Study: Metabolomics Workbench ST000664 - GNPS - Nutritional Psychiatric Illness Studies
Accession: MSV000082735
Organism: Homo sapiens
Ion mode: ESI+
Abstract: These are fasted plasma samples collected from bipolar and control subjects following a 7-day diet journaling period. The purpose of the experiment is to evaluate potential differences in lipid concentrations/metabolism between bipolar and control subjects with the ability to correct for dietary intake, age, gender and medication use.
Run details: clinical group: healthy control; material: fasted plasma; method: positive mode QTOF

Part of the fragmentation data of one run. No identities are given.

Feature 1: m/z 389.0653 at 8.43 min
116.968	24
134.978	4
195.036	100
371.053	21
389.062	8

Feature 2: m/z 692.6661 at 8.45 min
59.063	14
262.249	2
280.268	1
369.345	1
369.366	1
577.514	1
616.596	2
616.619	1
619.536	4
634.622	2
674.617	1
674.652	1
675.589	2
690.426	1
692.660	100

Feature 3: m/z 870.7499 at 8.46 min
59.062	4
184.074	25
185.076	5
237.078	2
237.087	3
341.311	2
573.492	3
575.510	2
579.546	8
580.533	3
581.535	2
599.510	4
620.518	2
632.617	8
794.677	13
794.703	4
810.650	7
811.555	2
811.608	3
812.610	82
812.678	16
837.675	3
838.668	2
852.735	16
853.663	2
853.690	3
870.744	100

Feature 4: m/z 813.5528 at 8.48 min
184.074	100
217.018	46
264.268	6
265.274	4
615.625	5
619.525	70
632.628	2
633.636	16
651.650	2
795.682	47
813.549	43

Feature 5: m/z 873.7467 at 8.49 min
184.073	15
815.696	100
873.748	14

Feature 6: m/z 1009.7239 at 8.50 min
184.073	12
815.696	100
1009.724	21

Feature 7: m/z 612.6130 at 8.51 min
264.271	33
313.275	35
339.291	52
487.057	7
577.517	100
579.532	22
594.609	3
595.529	3
595.553	5
612.608	63

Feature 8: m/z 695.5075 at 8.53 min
295.195	7
313.209	3
323.226	12
341.239	3
379.252	2
579.471	1
579.533	2
580.537	70
635.490	32
695.513	100

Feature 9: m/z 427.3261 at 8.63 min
59.064	2
79.053	1
93.068	1
118.917	5
136.934	3
162.947	14
180.960	2
184.078	7
195.039	1
217.020	4
222.018	3
222.218	2
232.979	5
264.268	16
295.203	3
295.704	2
355.880	3
376.391	2
418.325	24
418.823	2
427.327	100

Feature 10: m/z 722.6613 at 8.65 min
57.072	2
59.063	16
83.087	3
100.112	49
133.084	3
149.131	2
175.153	5
184.078	3
203.181	3
264.277	2
282.276	6
301.210	2
319.215	6
319.228	11
321.218	21
322.217	10
355.323	5
369.354	81
451.221	4
581.541	27
605.599	9
607.563	84
662.507	43
705.464	8
705.499	23
722.659	100

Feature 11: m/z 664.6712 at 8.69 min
59.063	11
265.272	1
266.283	1
267.291	1
278.282	2
279.290	5
280.288	3
296.259	1
296.292	1
369.342	1
377.260	1
395.265	1
411.039	1
440.185	2
495.256	1
496.273	2
552.329	3
584.486	1
587.055	2
588.608	1
606.553	1
606.620	2
608.378	2
608.403	3
614.611	1
628.624	4
629.502	1
629.533	6
646.554	1
646.635	26
647.424	2
647.544	10
647.649	1
664.668	100

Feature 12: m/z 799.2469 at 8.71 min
184.073	4
217.018	53
393.033	3
411.046	100
587.060	5
605.071	38
799.243	15

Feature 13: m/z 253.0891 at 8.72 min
59.063	45
114.952	3
116.969	69
134.979	6
152.989	3
195.037	100
253.089	11

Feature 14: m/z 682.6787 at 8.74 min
59.063	26
60.063	1
264.268	3
265.269	1
294.993	1
497.278	1
553.334	2
601.614	1
609.396	4
618.606	1
619.619	20
624.642	3
633.543	2
633.560	1
637.632	5
647.570	3
665.461	6
680.409	2
682.678	100

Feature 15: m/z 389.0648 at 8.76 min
116.969	26
134.978	4
195.037	100
371.056	21
389.067	7

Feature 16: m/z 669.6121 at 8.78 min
59.063	57
264.263	6
282.281	5
283.280	5
300.289	6
301.288	8
318.300	4
319.306	4
340.300	2
369.400	3
370.337	4
633.634	14
634.575	6
650.640	3
651.644	100
667.502	5

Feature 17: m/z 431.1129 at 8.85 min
116.968	15
134.978	3
195.037	64
237.082	100
431.110	8

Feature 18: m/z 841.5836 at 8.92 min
184.074	9
217.019	57
647.557	100
841.586	83

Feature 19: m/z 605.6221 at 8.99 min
195.034	7
217.017	100
217.073	2
217.103	10
218.021	13
229.162	2
411.046	83
412.043	20
412.059	6
545.586	3
587.594	7
588.364	2
588.402	2
605.631	11

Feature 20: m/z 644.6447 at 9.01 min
341.305	9
342.309	16
343.312	11
607.565	6
608.568	5
609.569	100
627.582	4

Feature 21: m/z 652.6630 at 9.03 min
264.268	13
265.272	16
266.276	6
283.282	3
284.290	2
616.629	9
634.640	100

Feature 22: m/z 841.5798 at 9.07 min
217.018	56
647.557	100
841.585	86

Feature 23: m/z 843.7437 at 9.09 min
184.073	100
217.019	31
218.021	9
647.558	7
648.561	18
649.565	55
785.592	6
825.721	4
841.023	3

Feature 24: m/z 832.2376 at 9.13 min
147.064	1
184.073	7
185.078	1
195.038	1
207.030	1
221.083	4
267.001	1
281.050	6
295.100	1
299.060	1
326.969	1
341.015	3
355.070	21
400.983	1
415.040	3
429.088	5
489.053	1
503.109	4
521.445	1
577.127	2
596.595	3
647.555	1
648.562	1
649.513	4
662.581	1
728.484	1
747.504	1
770.504	1
772.239	1
772.536	1
772.595	1
773.504	4
814.061	1
815.214	1
815.617	1
832.238	100

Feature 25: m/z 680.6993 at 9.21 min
59.063	11
367.334	9
369.351	18
383.328	4
427.010	3
439.204	4
495.266	18
551.327	18
565.512	2
607.393	35
621.042	5
645.553	4
662.679	10
663.453	100
680.699	81

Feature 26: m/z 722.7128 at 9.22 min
59.063	11
264.267	1
369.352	3
451.215	1
452.229	1
522.531	1
581.536	1
607.563	8
623.642	1
646.642	3
663.515	1
664.657	1
687.622	1
704.693	2
705.502	4
705.542	1
720.162	1
720.362	1
722.712	100

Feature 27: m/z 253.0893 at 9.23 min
59.063	39
88.937	2
114.953	2
116.968	65
134.980	6
152.991	2
195.037	100
253.092	10

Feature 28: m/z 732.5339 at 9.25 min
107.967	4
184.073	10
337.277	3
370.358	2
647.557	100
650.562	2
670.538	8
696.601	4
715.579	4
732.538	93

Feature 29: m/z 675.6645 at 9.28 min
281.284	3
360.350	40
638.573	5
640.623	100
641.691	6
641.922	2
642.066	6
642.284	11
642.479	8
642.669	6
642.884	2
658.635	6
675.657	11

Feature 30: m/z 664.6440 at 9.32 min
264.271	3
278.286	2
279.231	1
366.366	1
367.336	1
369.351	11
383.338	1
384.333	1
496.257	1
552.330	1
608.382	2
628.639	1
629.534	1
629.568	1
646.647	14
647.406	1
647.551	2
662.555	1
664.645	100

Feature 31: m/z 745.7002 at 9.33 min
88.078	32
184.073	10
676.587	1
680.620	8
687.690	3
710.623	2
745.700	100

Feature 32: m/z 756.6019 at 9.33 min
100.111	1
184.076	1
337.243	18
355.250	4
397.292	2
416.306	1
696.582	38
714.596	3
754.215	1
756.601	100

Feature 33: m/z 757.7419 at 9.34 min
83.088	2
100.113	30
184.075	2
337.242	7
338.244	4
355.255	2
356.260	1
675.586	62
696.588	1
697.585	22
715.613	1
757.741	100

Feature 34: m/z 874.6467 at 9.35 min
217.018	49
680.618	100
874.649	84

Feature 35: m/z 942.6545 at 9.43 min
119.086	5
184.072	2
369.353	7
405.212	2
421.206	3
539.281	73
557.296	8
680.617	2
791.550	2
857.514	2
907.769	4
907.809	5
925.636	25
942.659	100

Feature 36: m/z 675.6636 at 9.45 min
360.352	17
640.626	100
658.636	2
675.661	7

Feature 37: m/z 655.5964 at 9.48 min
59.062	32
195.038	3
311.294	10
340.359	9
370.369	2
559.830	4
624.631	12
637.609	1
655.599	100

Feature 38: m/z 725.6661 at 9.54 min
59.063	12
100.113	2
542.481	2
542.497	1
610.547	1
666.484	5
690.497	1
690.634	1
707.706	1
707.728	1
708.521	1
725.664	100

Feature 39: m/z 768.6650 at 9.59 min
59.065	1
135.113	1
149.133	3
151.076	8
161.134	2
163.146	4
184.076	8
189.164	1
191.107	7
203.180	2
205.120	4
217.198	2
219.139	2
259.245	2
338.342	2
369.350	3
397.307	3
409.323	2
495.401	2
505.460	3
531.422	3
531.482	1
545.512	3
579.528	4
587.490	1
601.503	1
627.515	1
627.541	1
647.554	3
669.530	2
709.509	1
750.736	8
751.624	14
751.662	4
751.692	3
768.668	100

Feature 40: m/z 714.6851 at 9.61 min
59.063	11
183.178	2
341.302	2
369.351	3
412.348	11
441.321	5
441.387	11
468.389	2
483.373	2
551.480	5
553.502	1
581.545	8
637.582	4
679.523	3
679.638	14
697.618	9
714.678	100
